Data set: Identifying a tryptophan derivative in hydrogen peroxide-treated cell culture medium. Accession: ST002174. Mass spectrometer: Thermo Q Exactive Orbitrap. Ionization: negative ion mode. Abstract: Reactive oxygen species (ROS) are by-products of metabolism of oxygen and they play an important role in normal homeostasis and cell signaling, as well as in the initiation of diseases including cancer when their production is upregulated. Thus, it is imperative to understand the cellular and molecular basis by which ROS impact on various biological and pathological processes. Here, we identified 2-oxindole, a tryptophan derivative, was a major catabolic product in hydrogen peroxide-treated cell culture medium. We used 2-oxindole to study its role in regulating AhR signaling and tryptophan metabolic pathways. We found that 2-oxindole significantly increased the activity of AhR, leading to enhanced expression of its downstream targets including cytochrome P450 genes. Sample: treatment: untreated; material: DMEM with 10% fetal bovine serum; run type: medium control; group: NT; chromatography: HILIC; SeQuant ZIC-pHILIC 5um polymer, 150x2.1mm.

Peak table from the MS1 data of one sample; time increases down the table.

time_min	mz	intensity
8.80	161.046	3.4e4
8.80	184.062	2.9e4
8.82	290.037	1.5e5
8.82	116.047	1.1e5
8.82	154.086	7.5e4
8.82	206.046	3.5e4
8.82	190.039	2.5e4
8.82	212.059	2.4e4
8.82	252.039	2.3e4
8.82	157.090	2.3e4
8.82	200.053	2.2e4
8.84	94.996	7.9e4
8.84	156.063	6.2e4
8.86	255.132	9.0e4
8.86	174.061	7.6e4
8.86	121.081	3.9e4
8.86	262.028	2.5e4
8.86	261.146	2.3e4
8.88	179.034	5.0e4
8.88	256.011	2.1e4
8.90	159.067	8.6e4
8.90	157.051	7.8e4
8.90	214.054	3.5e4
8.90	187.062	3.4e4
8.93	116.094	1.0e5
8.95	282.084	7.1e4
8.95	283.082	6.3e4
8.95	143.034	2.8e4
8.97	91.029	1.8e5
9.01	111.019	1.4e5
9.03	184.967	4.1e4
9.03	132.029	2.4e4
9.06	94.962	7.8e4
9.06	103.998	5.6e4
9.06	91.039	5.4e4
9.06	198.980	3.4e4
9.06	289.018	3.3e4
9.06	288.021	3.1e4
9.08	172.046	4.4e4
9.13	91.029	1.8e5
9.13	173.043	3.6e4
9.16	94.997	7.1e4
9.16	119.065	2.1e4
9.18	105.018	9.7e4
9.20	91.029	1.9e5
9.20	159.067	9.1e4
9.22	118.917	9.5e4
9.22	146.965	3.2e4
9.22	106.020	3.1e4
9.22	187.062	2.5e4
9.25	93.018	4.8e4
9.25	242.080	4.2e4
9.25	212.023	3.2e4
9.30	165.018	9.8e4
9.30	116.927	9.3e4
9.30	151.060	7.6e4
9.30	399.097	4.1e4
9.30	265.044	3.9e4
9.32	393.150	2.0e5
9.32	361.141	1.0e5
9.32	391.155	8.8e4
9.32	194.905	8.8e4
9.32	432.009	8.7e4
9.32	247.106	3.1e4
9.32	586.180	2.7e4
9.32	203.092	2.3e4
9.32	413.999	2.3e4
9.35	212.075	1.3e5
9.35	163.039	1.1e5
9.35	220.046	7.8e4
9.35	94.996	7.4e4
9.35	181.063	6.5e4
9.35	119.049	6.2e4
9.35	371.168	3.4e4
9.35	205.082	2.9e4
9.35	68.350	2.6e4
9.37	190.045	2.5e4
9.37	172.097	2.2e4
9.40	91.029	1.9e5
9.40	189.090	1.7e5
9.40	131.035	1.6e5
9.40	122.035	1.3e5
9.40	180.023	1.0e5
9.40	159.067	9.9e4
9.40	157.051	9.5e4
9.40	171.067	9.5e4
9.40	175.062	6.7e4
9.40	218.022	3.9e4
9.40	190.073	3.3e4
9.40	161.046	3.2e4
9.40	187.062	2.8e4
9.40	76.990	2.7e4
9.40	201.077	2.6e4
9.40	137.046	2.4e4
9.40	214.073	2.3e4
9.40	394.153	2.1e4
9.42	364.059	2.1e5
9.42	342.120	8.2e4
9.42	405.105	6.9e4
9.42	355.031	6.5e4
